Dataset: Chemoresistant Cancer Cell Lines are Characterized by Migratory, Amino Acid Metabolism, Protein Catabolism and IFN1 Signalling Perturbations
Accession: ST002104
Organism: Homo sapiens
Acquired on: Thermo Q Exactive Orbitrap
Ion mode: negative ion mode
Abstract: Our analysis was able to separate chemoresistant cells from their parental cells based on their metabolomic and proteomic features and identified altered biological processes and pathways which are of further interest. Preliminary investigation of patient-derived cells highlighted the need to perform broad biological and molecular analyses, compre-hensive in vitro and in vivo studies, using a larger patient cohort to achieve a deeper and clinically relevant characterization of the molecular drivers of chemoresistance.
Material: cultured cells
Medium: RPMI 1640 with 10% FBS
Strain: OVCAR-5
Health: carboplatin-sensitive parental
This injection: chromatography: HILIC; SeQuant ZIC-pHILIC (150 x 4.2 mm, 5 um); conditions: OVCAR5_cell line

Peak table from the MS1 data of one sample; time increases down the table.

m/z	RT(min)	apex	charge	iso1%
205.795	29.68	2.9e5	-	-
203.819	29.69	4.4e5	-	-
226.840	29.69	3.4e5	-	-
186.905	29.74	1.0e6	-	-
94.980	29.78	5.8e5	-	-
89.024	29.83	1.5e6	-	-
205.794	29.87	3.4e5	-	-
203.797	29.87	3.1e5	-	-
185.885	29.87	2.9e5	-	-
277.802	29.87	2.6e5	-	-
188.903	29.89	4.6e5	-	-
89.024	29.90	1.6e6	-	-
294.799	29.92	3.7e5	-	-
228.839	29.97	3.0e5	-	-
205.799	30.03	2.6e5	-	-
203.802	30.10	2.3e5	-	-
205.858	30.13	3.1e5	-	-
339.749	30.15	2.5e5	-	-
203.808	30.18	2.5e5	-	-
292.801	30.18	2.5e5	-	-
205.793	30.19	2.4e5	-	-
317.771	30.21	2.8e5	-	-
203.868	30.25	5.1e5	-	-
205.806	30.25	2.8e5	-	-
404.703	30.27	2.7e5	-	-
89.024	30.28	1.5e6	-	-
294.730	30.31	3.9e5	-	-
205.799	30.36	4.6e5	-	-
205.869	30.36	4.4e5	-	-
203.870	30.36	4.4e5	-	-
203.802	30.36	4.2e5	-	-
187.839	30.36	2.7e5	-	-
203.798	30.42	3.8e5	-	-
205.858	30.44	3.7e5	-	-
203.860	30.44	3.0e5	-	-
294.709	30.44	2.8e5	-	-
89.024	30.45	1.7e6	-	-
205.848	30.45	5.4e5	-	-
325.691	30.45	2.3e5	-	-
404.702	30.56	2.3e5	-	-
205.865	30.65	4.9e5	-	-
203.868	30.65	4.8e5	-	-
205.806	30.66	2.8e5	-	-
294.799	30.75	3.2e5	-	-
205.868	30.81	4.5e5	-	-
205.800	30.81	4.5e5	-	-
203.803	30.81	3.5e5	-	-
294.709	30.81	3.0e5	-	-
205.858	30.81	2.5e5	-	-
139.917	30.83	2.9e5	-	-
94.980	30.85	4.4e5	-	-
322.773	30.89	2.3e5	-	-
89.024	30.91	1.6e6	-	-
203.797	30.94	3.4e5	-	-
94.980	30.95	5.2e5	-	-
205.800	30.97	3.7e5	-	-
205.868	31.03	4.5e5	-	-
187.839	31.12	2.4e5	-	-
96.969	31.29	5.5e5	-	-
205.848	31.30	4.7e5	-	-
205.868	31.32	5.3e5	-	-
203.802	31.32	3.5e5	-	-
205.805	31.42	3.4e5	-	-
203.808	31.42	2.9e5	-	-
296.797	31.47	3.0e5	-	-
205.867	31.50	5.2e5	-	-
203.869	31.50	4.9e5	-	-
89.024	31.51	1.8e6	-	-
205.858	31.53	3.2e5	-	-
205.848	31.64	4.7e5	-	-
203.797	31.64	2.5e5	-	-
89.024	31.67	1.7e6	-	-
205.869	31.74	4.7e5	-	-
203.819	31.77	3.2e5	-	-
205.799	31.79	3.9e5	-	-
203.801	31.79	3.5e5	-	-
294.708	31.79	2.8e5	-	-
205.858	31.79	2.5e5	-	-
203.860	31.79	2.4e5	-	-
